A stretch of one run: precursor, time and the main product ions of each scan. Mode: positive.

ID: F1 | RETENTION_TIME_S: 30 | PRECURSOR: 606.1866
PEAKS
[126.0549,0.033]; [126.0781,0.131]; [128.0453,0.072]; [131.0356,0.039]; [141.0195,0.100];
[159.0299,0.076]; [165.0588,0.037]; [172.0721,1.000]; [173.0752,0.037]; [174.0860,0.035];
[217.1198,0.132]; [241.0799,0.032]; [348.1026,0.930]; [349.1052,0.129]

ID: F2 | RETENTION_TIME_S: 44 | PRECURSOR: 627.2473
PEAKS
[121.0289,0.217]; [126.0538,0.276]; [167.0334,0.267]; [186.0761,0.348]; [189.0857,0.230];
[196.0590,0.168]; [197.0465,0.361]; [204.0875,0.382]; [214.0720,0.181]; [256.0797,0.252];
[274.0922,1.000]; [275.0974,0.216]; [292.1031,0.252]; [624.0309,0.171]

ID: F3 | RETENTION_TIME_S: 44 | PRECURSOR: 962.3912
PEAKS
[126.0540,0.164]; [138.0538,0.125]; [144.0683,0.111]; [168.0648,0.156]; [186.0769,0.407];
[189.0870,0.215]; [204.0870,1.000]; [205.0918,0.100]; [274.0930,0.708]; [292.1012,0.508];
[306.1639,0.348]; [366.1397,0.305]; [495.1799,0.314]; [657.2338,0.188]

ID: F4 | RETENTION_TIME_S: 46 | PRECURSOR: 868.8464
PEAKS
[121.0302,0.112]; [126.0559,0.117]; [167.0338,0.207]; [197.0445,0.135]; [204.0890,0.195];
[217.1188,0.113]; [274.0915,1.000]; [275.0968,0.149]; [292.1016,0.251]; [318.1678,0.114];
[555.2425,0.242]; [573.2505,0.260]; [603.3004,0.183]; [789.3585,0.306]

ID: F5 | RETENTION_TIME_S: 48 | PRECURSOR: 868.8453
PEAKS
[167.0349,0.248]; [197.0466,0.233]; [199.1081,0.149]; [204.0878,0.246]; [217.1193,0.172];
[256.0813,0.149]; [274.0919,1.000]; [275.0938,0.141]; [292.1022,0.302]; [555.2424,0.290];
[573.2515,0.246]; [603.2966,0.193]; [789.3594,0.349]; [790.3600,0.115]

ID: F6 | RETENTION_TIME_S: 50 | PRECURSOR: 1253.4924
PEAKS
[168.0668,0.208]; [186.0768,0.297]; [189.0885,0.176]; [204.0877,1.000]; [205.0850,0.142];
[274.0915,0.712]; [292.1028,0.502]; [306.1646,0.400]; [366.1390,0.169]; [495.1812,0.484];
[496.1830,0.196]; [509.2441,0.214]; [657.2339,0.130]; [800.3400,0.206]

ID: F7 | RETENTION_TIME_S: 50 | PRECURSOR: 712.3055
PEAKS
[121.0278,0.191]; [167.0343,0.262]; [186.0781,0.181]; [196.0603,0.156]; [197.0442,0.357];
[204.0866,0.219]; [215.0558,0.165]; [256.0811,0.159]; [259.1413,0.172]; [274.0931,1.000];
[292.1048,0.244]; [476.2830,0.415]; [679.3605,0.676]; [680.3633,0.326]

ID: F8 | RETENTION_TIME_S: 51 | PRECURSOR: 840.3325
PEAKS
[167.0344,0.261]; [179.0334,0.120]; [186.0763,0.131]; [197.0448,0.245]; [204.0875,0.103];
[217.1187,0.176]; [274.0922,1.000]; [275.0951,0.154]; [292.1035,0.250]; [480.2072,0.109];
[498.2223,0.133]; [516.2282,0.180]; [732.3373,0.362]; [733.3383,0.149]

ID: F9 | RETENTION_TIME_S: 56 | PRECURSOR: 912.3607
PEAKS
[167.0338,0.236]; [179.0357,0.120]; [197.0456,0.169]; [204.0862,0.120]; [217.1190,0.107];
[256.0815,0.128]; [274.0926,1.000]; [275.0974,0.104]; [292.1025,0.348]; [603.2970,0.112];
[642.2693,0.135]; [660.2820,0.251]; [876.3944,0.241]; [877.3884,0.118]

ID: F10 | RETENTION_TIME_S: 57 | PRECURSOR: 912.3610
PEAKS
[167.0338,0.215]; [186.0756,0.096]; [197.0463,0.264]; [204.0862,0.188]; [217.1197,0.121];
[256.0822,0.088]; [274.0920,1.000]; [275.0940,0.161]; [292.1033,0.383]; [603.2947,0.090];
[642.2748,0.165]; [660.2823,0.342]; [876.3912,0.267]; [877.3925,0.174]

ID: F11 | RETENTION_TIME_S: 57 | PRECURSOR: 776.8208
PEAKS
[167.0340,0.232]; [186.0758,0.185]; [197.0449,0.274]; [201.1216,0.124]; [204.0872,0.237];
[256.0815,0.142]; [274.0912,1.000]; [275.0962,0.218]; [292.1030,0.274]; [399.1862,0.182];
[417.1977,0.116]; [516.2651,0.192]; [605.3124,0.390]; [606.3126,0.132]

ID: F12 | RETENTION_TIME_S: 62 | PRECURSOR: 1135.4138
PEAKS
[138.0547,0.280]; [167.0347,0.114]; [168.0663,0.250]; [186.0757,0.193]; [204.0874,0.794];
[274.0918,1.000]; [275.0922,0.228]; [292.1013,0.503]; [366.1389,0.637]; [367.1407,0.156];
[495.1822,0.104]; [605.3198,0.123]; [657.2303,0.296]; [857.3279,0.093]

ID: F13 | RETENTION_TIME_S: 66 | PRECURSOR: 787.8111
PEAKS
[138.0546,0.246]; [167.0326,0.290]; [197.0446,0.293]; [204.0891,0.431]; [215.0548,0.234];
[232.0823,0.229]; [256.0822,0.290]; [274.0926,1.000]; [275.0931,0.309]; [292.1030,0.412];
[399.1840,0.415]; [605.3101,0.431]; [606.3235,0.215]; [627.2926,0.234]

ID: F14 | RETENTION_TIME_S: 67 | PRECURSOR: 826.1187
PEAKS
[146.0599,0.029]; [159.0945,0.057]; [186.0824,0.029]; [188.0701,0.448]; [189.0765,0.056];
[204.0832,0.062]; [205.0970,0.106]; [215.0461,0.031]; [274.0870,0.028]; [275.0930,0.025];
[302.1328,0.030]; [477.9898,0.034]; [622.0274,1.000]; [623.0308,0.151]

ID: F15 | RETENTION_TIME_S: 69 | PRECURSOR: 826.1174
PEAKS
[138.0552,0.035]; [146.0570,0.031]; [168.0671,0.025]; [188.0708,0.514]; [189.0742,0.040];
[204.0890,0.032]; [205.0959,0.184]; [206.0992,0.031]; [274.0979,0.059]; [475.9839,0.030];
[540.0073,0.045]; [622.0288,1.000]; [623.0296,0.144]; [624.0385,0.036]

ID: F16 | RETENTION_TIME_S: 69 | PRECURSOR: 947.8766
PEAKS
[138.0554,0.211]; [167.0341,0.245]; [168.0668,0.168]; [204.0872,0.791]; [215.0599,0.155];
[238.0696,0.189]; [256.0826,0.152]; [274.0915,1.000]; [275.0948,0.218]; [292.1027,0.666];
[293.1039,0.159]; [366.1365,0.232]; [603.2905,0.282]; [731.3290,0.330]

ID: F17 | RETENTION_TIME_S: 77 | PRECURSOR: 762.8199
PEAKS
[138.0560,0.307]; [167.0321,0.335]; [186.0770,0.305]; [197.0459,0.263]; [204.0897,0.164];
[256.0819,0.224]; [274.0927,1.000]; [275.0977,0.277]; [292.1005,0.284]; [389.2023,0.155];
[460.2410,0.162]; [534.2812,0.164]; [577.3195,0.259]; [578.3280,0.194]

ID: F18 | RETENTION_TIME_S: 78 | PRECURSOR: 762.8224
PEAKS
[121.0288,0.162]; [126.0540,0.201]; [139.0594,0.134]; [167.0353,0.338]; [186.0763,0.175];
[197.0459,0.372]; [204.0862,0.278]; [256.0788,0.159]; [274.0917,1.000]; [292.1020,0.413];
[293.1044,0.225]; [371.1903,0.196]; [460.2325,0.172]; [577.3198,0.448]

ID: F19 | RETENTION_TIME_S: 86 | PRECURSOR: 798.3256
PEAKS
[167.0368,0.244]; [168.0649,0.206]; [179.0305,0.171]; [197.0447,0.298]; [204.0859,0.303];
[214.0694,0.221]; [217.1186,0.186]; [274.0927,1.000]; [292.0989,0.206]; [316.1017,0.277];
[334.1125,0.145]; [399.1882,0.155]; [516.2719,0.206]; [605.3074,0.193]

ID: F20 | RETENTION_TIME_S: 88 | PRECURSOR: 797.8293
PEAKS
[126.0552,0.197]; [179.0309,0.188]; [182.0441,0.181]; [197.0469,0.322]; [204.0900,0.188];
[256.0821,0.293]; [274.0927,1.000]; [292.1050,0.174]; [316.1036,0.493]; [334.1180,0.174];
[399.1837,0.303]; [498.2597,0.242]; [516.2564,0.174]; [605.3104,0.230]

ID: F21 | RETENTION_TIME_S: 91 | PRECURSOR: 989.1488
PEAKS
[106.0659,0.073]; [147.0912,0.074]; [160.0430,0.090]; [174.0575,0.071]; [175.0880,0.204];
[191.0866,0.115]; [209.0916,0.069]; [279.1190,0.053]; [307.1117,0.403]; [308.1149,0.117];
[324.1378,1.000]; [325.1399,0.176]; [326.1378,0.068]; [368.1250,0.152]

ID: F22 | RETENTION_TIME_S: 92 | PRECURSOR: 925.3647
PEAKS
[160.0420,0.140]; [174.0581,0.171]; [175.0877,0.153]; [204.0869,0.315]; [274.0928,0.282];
[279.1165,0.132]; [292.1009,0.260]; [307.1126,0.293]; [324.1373,1.000]; [325.1415,0.311];
[368.1259,0.274]; [369.1372,0.194]; [495.1814,0.236]; [534.2744,0.452]

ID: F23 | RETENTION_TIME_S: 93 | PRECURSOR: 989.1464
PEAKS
[106.0642,0.147]; [151.0874,0.105]; [160.0423,0.141]; [174.0601,0.250]; [175.0857,0.204];
[189.0691,0.117]; [191.0853,0.140]; [204.0879,0.077]; [209.0938,0.108]; [274.0926,0.119];
[307.1096,0.504]; [324.1375,1.000]; [325.1398,0.240]; [368.1279,0.277]

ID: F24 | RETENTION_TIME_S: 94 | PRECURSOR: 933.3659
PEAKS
[167.0340,0.360]; [186.0767,0.195]; [196.0616,0.191]; [204.0869,0.343]; [217.1189,0.315];
[274.0919,1.000]; [275.0980,0.311]; [292.1022,0.461]; [316.1031,0.488]; [334.1152,0.274];
[642.2773,0.199]; [643.2640,0.193]; [660.2765,0.360]; [876.3882,0.518]

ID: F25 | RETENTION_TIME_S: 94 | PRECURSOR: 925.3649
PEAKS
[175.0875,0.196]; [186.0765,0.228]; [204.0880,0.356]; [274.0905,0.470]; [292.1023,0.324];
[307.1112,0.327]; [324.1378,1.000]; [325.1417,0.271]; [366.1405,0.163]; [368.1262,0.279];
[369.1286,0.186]; [534.2749,0.570]; [535.2810,0.257]; [657.2335,0.182]

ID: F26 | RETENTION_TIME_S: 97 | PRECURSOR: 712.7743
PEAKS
[126.0557,0.161]; [167.0339,0.230]; [179.0337,0.357]; [186.0759,0.263]; [196.0607,0.210];
[197.0448,0.247]; [204.0879,0.271]; [219.1349,0.273]; [256.0830,0.167]; [274.0926,1.000];
[292.1045,0.165]; [316.1028,0.715]; [334.1127,0.214]; [435.2086,0.328]

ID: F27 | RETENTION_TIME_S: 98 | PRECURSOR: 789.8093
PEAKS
[138.0560,0.193]; [167.0345,0.224]; [179.0342,0.263]; [186.0768,0.258]; [197.0463,0.298];
[199.1098,0.188]; [204.0869,0.449]; [227.0979,0.173]; [274.0926,1.000]; [275.0934,0.187];
[292.1037,0.330]; [344.1804,0.538]; [631.2888,0.314]; [632.2939,0.183]

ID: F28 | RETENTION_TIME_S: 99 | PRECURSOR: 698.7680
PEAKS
[167.0340,0.275]; [179.0350,0.112]; [185.0932,0.104]; [197.0453,0.261]; [204.0864,0.220];
[214.0700,0.164]; [247.1110,0.111]; [256.0817,0.135]; [274.0919,1.000]; [275.0954,0.134];
[292.1014,0.265]; [316.1320,0.150]; [446.2605,0.141]; [449.2048,0.166]

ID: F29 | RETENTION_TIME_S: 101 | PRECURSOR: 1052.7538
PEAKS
[126.0539,0.121]; [138.0553,0.103]; [167.0346,0.134]; [179.0335,0.080]; [186.0761,0.178];
[197.0441,0.121]; [204.0870,0.428]; [256.0815,0.085]; [274.0927,1.000]; [275.0962,0.098];
[292.1021,0.372]; [293.1052,0.084]; [366.1383,0.098]; [495.1802,0.088]

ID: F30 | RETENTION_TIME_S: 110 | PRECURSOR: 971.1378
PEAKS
[106.0648,0.232]; [160.0433,0.151]; [174.0555,0.134]; [192.0481,0.200]; [193.0521,0.030];
[204.0868,0.026]; [211.0728,0.027]; [274.0920,0.038]; [333.0902,0.030]; [350.1166,0.285];
[351.1194,0.047]; [622.0287,1.000]; [623.0322,0.138]; [624.0330,0.036]

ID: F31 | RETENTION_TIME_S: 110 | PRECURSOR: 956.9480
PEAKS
[126.0556,0.069]; [167.0345,0.157]; [179.0346,0.055]; [186.0767,0.098]; [197.0455,0.110];
[204.0874,0.210]; [215.0555,0.062]; [215.1394,0.092]; [256.0823,0.095]; [274.0931,1.000];
[275.0951,0.147]; [292.1027,0.282]; [751.4340,0.105]; [752.4374,0.062]

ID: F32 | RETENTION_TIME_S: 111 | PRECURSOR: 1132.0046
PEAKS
[167.0346,0.086]; [186.0769,0.155]; [197.0445,0.083]; [204.0880,0.290]; [215.1394,0.095];
[256.0816,0.096]; [274.0926,1.000]; [275.0941,0.116]; [292.1031,0.494]; [350.1159,0.225];
[351.1182,0.103]; [495.1761,0.087]; [965.5653,0.302]; [966.5749,0.179]

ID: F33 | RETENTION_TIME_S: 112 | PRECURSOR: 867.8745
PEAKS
[121.0282,0.092]; [167.0345,0.209]; [186.0765,0.092]; [197.0444,0.184]; [199.1079,0.109];
[204.0868,0.160]; [256.0831,0.120]; [274.0922,1.000]; [275.0946,0.117]; [292.1028,0.243];
[545.2916,0.414]; [546.2960,0.124]; [787.4171,0.193]; [788.4213,0.085]

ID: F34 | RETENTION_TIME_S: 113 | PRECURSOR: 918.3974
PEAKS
[138.0574,0.095]; [167.0342,0.183]; [186.0773,0.143]; [197.0458,0.109]; [204.0876,0.149];
[256.0821,0.116]; [274.0925,1.000]; [275.0956,0.119]; [292.1029,0.360]; [545.2889,0.504];
[546.2938,0.138]; [655.3661,0.102]; [888.4653,0.241]; [889.4639,0.136]

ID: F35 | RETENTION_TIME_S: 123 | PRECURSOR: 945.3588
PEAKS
[160.0436,1.000]; [161.0456,0.065]; [162.0400,0.042]; [191.0817,0.119]; [337.2541,0.038];
[350.1167,0.484]; [351.1188,0.081]; [352.1151,0.027]; [462.2657,0.185]; [463.2701,0.062];
[478.2624,0.025]; [480.2761,0.081]; [481.2802,0.038]; [498.2874,0.063]

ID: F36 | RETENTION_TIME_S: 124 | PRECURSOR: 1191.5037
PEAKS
[337.2529,0.109]; [462.2668,1.000]; [463.2695,0.358]; [464.2668,0.075]; [480.2769,0.696];
[481.2798,0.214]; [498.2870,0.657]; [499.2900,0.207]; [516.2971,0.149]; [1013.5768,0.118];
[1014.5798,0.095]; [1031.5890,0.128]; [1032.5931,0.089]; [1111.5417,0.080]

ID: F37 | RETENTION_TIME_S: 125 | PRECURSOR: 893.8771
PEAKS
[208.0646,0.036]; [227.1450,0.035]; [319.2420,0.045]; [337.2518,0.269]; [338.2561,0.067];
[462.2663,1.000]; [463.2687,0.349]; [464.2686,0.077]; [480.2765,0.448]; [481.2786,0.124];
[482.2785,0.039]; [498.2879,0.259]; [499.2917,0.097]; [516.2957,0.066]

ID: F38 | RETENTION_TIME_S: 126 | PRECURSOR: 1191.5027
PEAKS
[337.2511,0.155]; [462.2666,0.934]; [463.2689,0.304]; [464.2692,0.092]; [480.2765,1.000];
[481.2799,0.292]; [482.2776,0.090]; [498.2877,0.627]; [499.2905,0.213]; [516.2969,0.196];
[1013.5770,0.109]; [1031.5881,0.173]; [1032.5922,0.088]; [1111.5457,0.110]

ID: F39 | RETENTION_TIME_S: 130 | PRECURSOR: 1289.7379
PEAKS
[126.0215,0.069]; [337.2526,0.049]; [355.2643,0.036]; [462.2661,0.279]; [463.2683,0.084];
[480.2766,1.000]; [481.2803,0.316]; [482.2767,0.082]; [498.2861,0.232]; [499.2894,0.075];
[516.2974,0.079]; [1031.5895,0.208]; [1032.5917,0.138]; [1033.5939,0.055]

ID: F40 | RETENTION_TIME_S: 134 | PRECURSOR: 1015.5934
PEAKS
[126.0218,0.042]; [208.0632,0.032]; [319.2404,0.046]; [337.2524,0.214]; [338.2551,0.037];
[462.2664,1.000]; [463.2690,0.302]; [464.2721,0.113]; [480.2762,0.445]; [481.2787,0.133];
[482.2773,0.040]; [498.2875,0.265]; [499.2884,0.070]; [516.2963,0.101]

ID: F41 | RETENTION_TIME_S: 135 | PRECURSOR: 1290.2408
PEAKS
[337.2517,0.089]; [462.2667,1.000]; [463.2695,0.339]; [464.2680,0.085]; [480.2765,0.782];
[481.2800,0.205]; [498.2869,0.667]; [499.2885,0.212]; [500.2898,0.088]; [516.2974,0.323];
[517.2995,0.087]; [1031.5863,0.458]; [1032.5902,0.289]; [1033.5913,0.126]

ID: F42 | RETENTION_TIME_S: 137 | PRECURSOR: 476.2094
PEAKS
[122.0264,0.412]; [130.0482,0.136]; [143.0851,0.169]; [161.0422,0.137]; [162.0226,0.477];
[193.1021,0.224]; [195.1169,0.192]; [211.1124,0.378]; [249.1664,0.560]; [250.1657,0.215];
[251.1785,0.176]; [267.1743,1.000]; [268.1784,0.189]; [281.1360,0.227]

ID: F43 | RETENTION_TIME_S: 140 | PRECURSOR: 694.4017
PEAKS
[120.0795,0.120]; [157.0992,0.157]; [169.1308,0.104]; [185.0931,0.174]; [186.1305,0.099];
[215.1392,1.000]; [216.1419,0.171]; [226.1227,0.133]; [248.1394,0.275]; [276.1336,0.118];
[284.1572,0.113]; [302.1703,0.250]; [316.1642,0.152]; [389.2184,0.150]

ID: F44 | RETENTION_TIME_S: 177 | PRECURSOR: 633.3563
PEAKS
[105.0675,0.175]; [131.0848,0.137]; [144.1031,0.160]; [145.1025,0.152]; [159.1169,0.130];
[160.0450,0.154]; [164.0376,0.239]; [169.1023,0.190]; [197.1310,0.141]; [211.1479,0.130];
[213.1269,0.124]; [225.1624,0.130]; [241.0314,0.150]; [633.3552,1.000]

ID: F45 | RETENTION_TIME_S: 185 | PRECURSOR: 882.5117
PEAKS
[104.1066,0.272]; [105.1103,0.034]; [184.0735,0.654]; [185.0771,0.069]; [258.1133,0.020];
[285.2421,0.025]; [437.1939,0.064]; [450.2962,0.105]; [468.3075,1.000]; [469.3104,0.222];
[470.3124,0.041]

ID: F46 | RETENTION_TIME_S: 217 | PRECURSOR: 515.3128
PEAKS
[86.0956,0.041]; [104.1068,0.391]; [146.9819,0.231]; [184.0739,0.055]; [198.9673,0.023];
[216.9793,0.040]; [240.1014,0.033]; [313.2742,0.261]; [314.2763,0.044]; [415.2218,0.038];
[459.2480,1.000]; [460.2498,0.112]; [478.3292,0.058]; [479.3291,0.022]

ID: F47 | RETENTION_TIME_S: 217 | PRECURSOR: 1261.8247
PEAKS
[104.1067,1.000]; [459.2489,0.145]; [496.3391,0.188]; [510.3536,0.104]; [515.3134,0.117];
[518.3212,0.504]; [519.3223,0.157]; [1010.6436,0.196]; [1011.1448,0.254]; [1011.6462,0.133];
[1012.1534,0.103]; [1013.6528,0.166]; [1014.6593,0.112]; [1258.8151,0.123]

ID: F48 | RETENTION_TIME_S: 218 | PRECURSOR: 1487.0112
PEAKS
[104.1067,0.070]; [184.0742,0.090]; [478.3297,0.034]; [496.3411,1.000]; [497.3438,0.206];
[498.3460,0.036]; [599.4381,0.028]; [991.6733,0.513]; [992.6760,0.231]; [993.6785,0.064]

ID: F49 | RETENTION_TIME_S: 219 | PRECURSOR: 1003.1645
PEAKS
[104.1066,0.401]; [184.0743,0.311]; [459.2484,0.248]; [460.2490,0.070]; [478.3293,0.073];
[496.3392,1.000]; [497.3430,0.272]; [498.3463,0.059]; [508.3387,0.037]; [518.3218,0.780];
[519.3243,0.216]; [520.3256,0.034]; [991.6710,0.124]; [992.6783,0.066]

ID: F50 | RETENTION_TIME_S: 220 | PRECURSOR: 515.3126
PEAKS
[86.0949,0.042]; [104.1066,0.541]; [146.9817,0.297]; [184.0738,0.041]; [216.9783,0.026];
[240.1001,0.035]; [313.2739,0.351]; [314.2777,0.029]; [415.2232,0.048]; [459.2474,1.000];
[460.2517,0.122]; [478.3246,0.082]; [479.3301,0.028]; [485.7841,0.026]

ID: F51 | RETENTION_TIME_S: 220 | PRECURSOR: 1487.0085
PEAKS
[104.1062,0.148]; [184.0741,0.133]; [459.2374,0.026]; [478.3277,0.042]; [496.3388,1.000];
[497.3432,0.363]; [498.3480,0.042]; [510.3506,0.062]; [518.3156,0.052]; [599.4495,0.026];
[991.6696,0.352]; [992.6788,0.190]; [993.6770,0.058]; [1013.6560,0.029]

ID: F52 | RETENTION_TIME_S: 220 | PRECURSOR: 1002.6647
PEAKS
[104.1064,0.570]; [184.0746,0.542]; [258.1104,0.070]; [459.2479,0.337]; [460.2553,0.122];
[496.3359,1.000]; [497.3418,0.303]; [498.3380,0.086]; [508.3340,0.078]; [518.3192,0.948];
[519.3261,0.191]; [520.3304,0.092]; [991.6723,0.184]; [992.6767,0.087]

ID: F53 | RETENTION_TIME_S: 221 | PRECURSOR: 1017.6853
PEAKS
[104.1062,0.133]; [184.0741,1.000]; [185.0777,0.089]; [258.1093,0.026]; [459.2476,0.052];
[460.2518,0.028]; [478.3304,0.028]; [496.3391,0.588]; [497.3430,0.142]; [518.3208,0.115];
[519.3243,0.056]; [522.3541,0.384]; [523.3571,0.104]; [1017.6851,0.127]

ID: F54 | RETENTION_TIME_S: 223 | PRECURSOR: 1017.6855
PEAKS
[104.1055,0.335]; [184.0739,1.000]; [459.2463,0.155]; [460.2502,0.099]; [482.2558,0.081];
[496.3390,0.426]; [497.3377,0.157]; [510.3582,0.101]; [518.3185,0.187]; [519.3243,0.178];
[522.3542,0.338]; [523.3577,0.238]; [544.3377,0.088]; [1017.6900,0.201]

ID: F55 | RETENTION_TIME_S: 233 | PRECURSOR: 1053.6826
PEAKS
[104.1067,0.571]; [184.0746,0.093]; [473.2632,0.287]; [485.2631,0.376]; [486.2682,0.095];
[522.3567,0.179]; [523.3564,0.089]; [532.3359,0.755]; [533.3389,0.216]; [534.3416,0.071];
[544.3353,1.000]; [545.3386,0.269]; [546.3459,0.080]; [1053.6885,0.270]

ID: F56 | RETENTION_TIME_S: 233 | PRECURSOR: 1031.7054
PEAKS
[104.1064,0.221]; [184.0740,0.507]; [185.0773,0.041]; [492.3448,0.060]; [504.3448,0.050];
[510.3543,0.908]; [511.3560,0.297]; [512.3568,0.051]; [522.3549,1.000]; [523.3583,0.294];
[524.3616,0.048]; [544.3374,0.049]; [545.3378,0.028]; [1031.7013,0.278]

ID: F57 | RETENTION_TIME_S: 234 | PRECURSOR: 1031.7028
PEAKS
[104.1060,0.360]; [184.0740,0.708]; [185.0788,0.049]; [339.2901,0.033]; [492.3458,0.066];
[504.3476,0.058]; [510.3542,0.873]; [511.3586,0.228]; [512.3610,0.057]; [522.3538,1.000];
[523.3574,0.211]; [524.3654,0.066]; [544.3390,0.084]; [1031.7051,0.158]

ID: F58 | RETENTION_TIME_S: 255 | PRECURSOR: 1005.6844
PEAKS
[104.1057,0.090]; [184.0730,1.000]; [185.0771,0.055]; [341.3073,0.068]; [465.2446,0.039];
[487.2780,0.057]; [522.3640,0.040]; [524.2437,0.039]; [524.3692,0.513]; [525.3746,0.165];
[526.2850,0.128]; [526.3763,0.088]; [527.2941,0.049]; [546.3566,0.046]

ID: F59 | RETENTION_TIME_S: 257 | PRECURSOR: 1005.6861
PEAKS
[104.1057,0.261]; [105.1100,0.091]; [184.0748,0.657]; [185.0807,0.126]; [197.1371,0.091];
[341.3087,0.096]; [488.2844,0.110]; [524.3674,1.000]; [524.4854,0.096]; [525.3765,0.269];
[546.3528,0.129]; [547.2798,0.091]; [599.4705,0.104]; [962.6712,0.091]

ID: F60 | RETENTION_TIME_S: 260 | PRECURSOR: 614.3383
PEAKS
[104.1070,0.226]; [137.0595,0.078]; [146.9820,0.126]; [187.1169,0.076]; [315.1963,0.083];
[341.3037,0.174]; [363.2496,0.115]; [377.1497,0.078]; [447.2991,0.076]; [487.2231,0.076];
[487.2821,1.000]; [488.2823,0.365]; [546.3515,0.293]; [547.3517,0.196]

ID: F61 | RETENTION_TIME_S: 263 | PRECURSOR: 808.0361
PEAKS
[86.0980,0.067]; [104.1070,0.767]; [105.1093,0.068]; [146.9844,0.194]; [184.0732,0.194];
[341.3057,0.078]; [487.2785,1.000]; [488.2826,0.364]; [489.2832,0.053]; [543.3387,0.063];
[546.3516,0.993]; [547.3595,0.350]; [548.3597,0.078]; [805.5128,0.073]

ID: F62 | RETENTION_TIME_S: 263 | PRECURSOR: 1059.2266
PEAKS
[104.1059,0.463]; [105.1085,0.137]; [184.0712,0.420]; [487.2782,0.517]; [507.3706,0.094];
[524.3718,0.896]; [525.3724,0.337]; [526.3689,0.110]; [536.3683,0.173]; [546.3535,1.000];
[547.3021,0.101]; [547.3568,0.130]; [1047.7495,0.139]; [1048.7455,0.171]

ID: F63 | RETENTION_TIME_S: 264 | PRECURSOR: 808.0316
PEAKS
[86.0981,0.079]; [104.1065,0.588]; [105.1156,0.149]; [146.9815,0.151]; [184.0726,0.479];
[341.3025,0.084]; [487.2795,1.000]; [488.2335,0.089]; [488.2807,0.351]; [489.2718,0.089];
[546.3506,0.887]; [547.3508,0.243]; [625.5181,0.079]; [805.5232,0.135]

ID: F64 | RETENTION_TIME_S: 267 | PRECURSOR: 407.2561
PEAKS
[101.9994,0.052]; [109.1030,0.102]; [112.9993,0.934]; [113.1407,0.044]; [114.0040,0.066];
[116.9706,0.056]; [135.1059,0.051]; [152.9967,0.045]; [169.0268,1.000]; [173.1362,0.049];
[203.1178,0.048]; [211.1480,0.045]; [220.1752,0.047]; [405.2237,0.045]

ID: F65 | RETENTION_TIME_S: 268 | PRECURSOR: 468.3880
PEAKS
[95.0893,0.076]; [98.0836,0.077]; [98.9778,0.084]; [124.9355,0.082]; [133.0878,0.072];
[180.9564,0.070]; [184.0733,0.081]; [294.3152,1.000]; [295.3205,0.467]; [312.3260,0.275];
[425.3013,0.077]; [437.2003,0.101]; [448.3045,0.074]; [466.3368,0.086]

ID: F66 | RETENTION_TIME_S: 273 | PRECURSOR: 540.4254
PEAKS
[102.0892,0.112]; [104.1053,0.131]; [121.1094,0.099]; [123.1119,0.087]; [123.1340,0.085];
[128.1044,0.095]; [133.0872,0.083]; [184.0741,1.000]; [258.1061,0.092]; [283.2627,0.155];
[340.3207,0.299]; [341.3198,0.083]; [461.2925,0.102]; [540.4330,0.124]

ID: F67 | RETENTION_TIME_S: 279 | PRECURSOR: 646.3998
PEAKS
[168.0991,0.052]; [181.0057,0.050]; [184.0687,0.046]; [199.0235,0.121]; [305.9874,0.040];
[315.1961,0.036]; [468.3414,0.043]; [469.2888,0.034]; [469.3637,1.000]; [470.3681,0.470];
[471.3646,0.083]; [627.3894,0.044]; [644.0064,0.039]; [646.3983,0.042]

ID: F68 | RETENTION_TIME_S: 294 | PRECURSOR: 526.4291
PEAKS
[89.0620,0.086]; [104.1072,0.433]; [117.0845,0.088]; [124.9984,0.128]; [133.0868,0.443];
[177.1108,0.130]; [184.0733,1.000]; [184.8920,0.112]; [185.0714,0.078]; [282.2737,0.076];
[327.2032,0.126]; [328.1990,0.088]; [341.3127,0.114]; [506.3544,0.106]

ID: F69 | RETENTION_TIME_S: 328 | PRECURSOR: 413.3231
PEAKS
[101.0363,0.064]; [184.0501,0.066]; [184.8914,0.054]; [189.0765,0.086]; [195.0847,0.071];
[217.1092,0.154]; [242.0943,0.069]; [390.7792,0.064]; [413.3248,1.000]

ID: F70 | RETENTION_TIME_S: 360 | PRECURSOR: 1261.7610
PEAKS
[60.0556,0.055]; [126.0532,0.070]; [138.0559,0.109]; [144.0656,0.060]; [168.0678,0.132];
[186.0769,0.469]; [204.0868,0.774]; [205.0911,0.090]; [222.0998,0.056]; [366.0612,0.059];
[366.1402,1.000]; [367.1446,0.151]; [555.5128,0.072]; [572.5261,0.069]

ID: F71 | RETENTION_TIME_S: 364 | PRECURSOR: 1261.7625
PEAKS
[144.0662,0.103]; [168.0645,0.061]; [186.0765,0.351]; [187.0813,0.079]; [204.0869,0.615];
[205.0890,0.082]; [366.1390,1.000]; [367.1404,0.166]; [368.1501,0.045]; [554.5140,0.041];
[555.5183,0.034]; [572.5264,0.063]; [573.5206,0.040]; [574.5323,0.043]

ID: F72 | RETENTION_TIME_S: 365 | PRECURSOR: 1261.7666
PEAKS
[97.0294,0.026]; [126.0553,0.080]; [138.0529,0.088]; [144.0674,0.089]; [146.0692,0.030];
[168.0653,0.048]; [186.0772,0.484]; [187.0789,0.073]; [204.0880,0.700]; [205.0881,0.052];
[366.1388,1.000]; [367.1408,0.195]; [555.5152,0.040]; [572.5231,0.117]

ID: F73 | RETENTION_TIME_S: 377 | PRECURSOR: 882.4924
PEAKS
[102.0889,0.059]; [104.1075,0.142]; [105.1080,0.063]; [162.0257,0.063]; [162.9115,0.068];
[267.9971,0.098]; [283.0148,0.094]; [305.9804,1.000]; [306.9796,0.145]; [322.0174,0.066];
[540.3974,0.079]; [603.5240,0.105]; [880.4736,0.103]; [882.4855,0.140]

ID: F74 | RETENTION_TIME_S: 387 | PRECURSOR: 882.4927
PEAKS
[86.0998,0.048]; [104.0855,0.050]; [117.0877,0.048]; [283.9875,0.057]; [303.9794,0.095];
[305.9255,0.061]; [305.9814,1.000]; [306.9836,0.186]; [501.1588,0.050]; [578.5300,0.052];
[603.5244,0.050]; [606.5403,0.050]; [880.4774,0.091]; [882.4937,0.137]

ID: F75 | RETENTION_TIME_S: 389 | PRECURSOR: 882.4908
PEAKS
[86.0974,0.089]; [104.1059,0.110]; [283.0163,0.079]; [284.0056,0.088]; [289.9872,0.103];
[303.9819,0.098]; [305.9788,1.000]; [306.9841,0.311]; [307.9815,0.115]; [308.9977,0.062];
[441.2131,0.077]; [603.5334,0.065]; [880.4766,0.092]; [882.4883,0.329]

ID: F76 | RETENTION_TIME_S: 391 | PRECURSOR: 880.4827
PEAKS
[102.0812,0.119]; [125.0953,0.093]; [184.0762,0.112]; [185.1622,0.095]; [283.9932,0.250];
[303.9853,0.181]; [305.9819,1.000]; [306.9772,0.220]; [313.2655,0.138]; [322.0128,0.095];
[323.9966,0.105]; [478.3155,0.134]; [577.5281,0.115]; [880.4739,0.153]

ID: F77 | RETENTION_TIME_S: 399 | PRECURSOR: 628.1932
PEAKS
[167.0570,0.312]; [223.0636,0.958]; [225.0444,0.623]; [226.0412,0.200]; [281.0515,0.173];
[285.0091,0.583]; [299.0622,0.862]; [300.0608,0.220]; [303.0211,0.283]; [355.0703,1.000];
[356.0677,0.302]; [357.0688,0.323]; [359.0282,0.445]; [373.0825,0.173]

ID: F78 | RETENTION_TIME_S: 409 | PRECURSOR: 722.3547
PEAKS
[113.0580,0.058]; [119.0871,0.078]; [133.0605,0.051]; [175.1336,0.050]; [184.0742,0.319];
[185.0766,0.140]; [186.1090,0.055]; [208.1291,0.061]; [389.2571,0.054]; [551.3074,0.061];
[552.1917,0.050]; [608.3885,0.062]; [685.4384,0.143]; [722.3580,1.000]

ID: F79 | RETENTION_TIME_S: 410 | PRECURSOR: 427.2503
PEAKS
[164.9866,0.271]; [179.0015,0.295]; [180.9808,0.387]; [197.0123,0.533]; [213.0073,0.354];
[214.9852,0.518]; [217.0034,0.261]; [229.0035,0.751]; [231.0162,0.322]; [232.9965,0.884];
[247.0125,1.000]; [265.0719,0.257]; [281.0706,0.288]; [427.2508,0.227]

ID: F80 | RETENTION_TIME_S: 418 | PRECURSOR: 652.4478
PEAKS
[178.1246,0.055]; [218.1542,1.000]; [219.1584,0.175]; [236.2364,0.058]; [252.2615,0.065];
[264.2686,0.219]; [282.2812,0.098]; [299.2327,0.049]; [368.3915,0.058]; [435.2997,0.851];
[436.3041,0.174]; [437.3000,0.111]; [579.3691,0.043]; [636.4146,0.053]

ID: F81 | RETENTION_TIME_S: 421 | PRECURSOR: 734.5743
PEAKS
[184.0731,0.964]; [264.2663,0.395]; [265.2557,0.167]; [272.2592,0.201]; [282.2781,0.819];
[283.2791,0.174]; [300.2896,0.519]; [536.5056,0.147]; [537.5069,0.205]; [554.5138,1.000];
[555.4743,0.176]; [555.5159,0.214]; [556.5116,0.169]; [572.5247,0.388]

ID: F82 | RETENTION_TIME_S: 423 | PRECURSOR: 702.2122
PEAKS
[167.0564,0.315]; [223.0640,0.535]; [225.0446,0.265]; [285.0097,0.286]; [299.0617,0.646];
[300.0623,0.258]; [341.0177,0.183]; [355.0703,1.000]; [356.0693,0.323]; [357.0654,0.190];
[359.0276,0.576]; [371.1016,0.244]; [373.0834,0.240]; [429.0887,0.281]

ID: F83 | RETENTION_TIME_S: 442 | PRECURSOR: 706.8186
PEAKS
[117.0899,0.581]; [175.1305,0.478]; [389.2478,0.684]; [409.2609,0.471]; [438.2934,0.728];
[438.7887,0.640]; [447.2914,0.927]; [467.3076,0.485]; [467.7904,0.471]; [496.3287,0.963];
[505.3359,0.897]; [679.4548,0.493]; [680.4594,0.449]; [706.8165,1.000]

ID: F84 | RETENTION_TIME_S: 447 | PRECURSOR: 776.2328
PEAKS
[167.0557,0.351]; [223.0634,0.458]; [281.0532,0.210]; [285.0119,0.218]; [299.0621,0.755];
[303.0219,0.195]; [355.0705,1.000]; [356.0673,0.292]; [357.0676,0.197]; [359.0293,0.479];
[360.0284,0.158]; [371.1006,0.290]; [373.0847,0.193]; [429.0882,0.176]

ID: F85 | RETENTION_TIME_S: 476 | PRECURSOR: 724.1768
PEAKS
[158.9629,0.416]; [226.9507,0.354]; [380.2524,0.354]; [389.2469,0.421]; [409.2666,0.545];
[438.2798,0.438]; [447.2914,1.000]; [467.3055,0.534]; [497.3282,0.433]; [505.3257,0.399];
[525.3530,0.382]; [563.3792,0.354]; [622.4164,0.433]; [641.4427,0.388]

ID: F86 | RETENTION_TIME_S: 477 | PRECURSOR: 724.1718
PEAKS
[115.0757,0.806]; [117.0909,1.000]; [158.9656,0.534]; [233.1759,0.708]; [389.2520,0.893];
[447.2934,0.748]; [467.2809,0.612]; [467.8062,0.515]; [505.3365,0.796]; [506.3440,0.553];
[554.8705,0.592]; [621.4092,0.583]; [670.4671,0.641]; [679.4594,0.738]

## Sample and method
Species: Mus musculus
Acquired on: impact
Material: feces
Genotype: ApoE knockout
Data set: ApoE-Knockout Mice Hypoxia Antibiotics
Keywords: Fecal, Mouse, Hypoxia
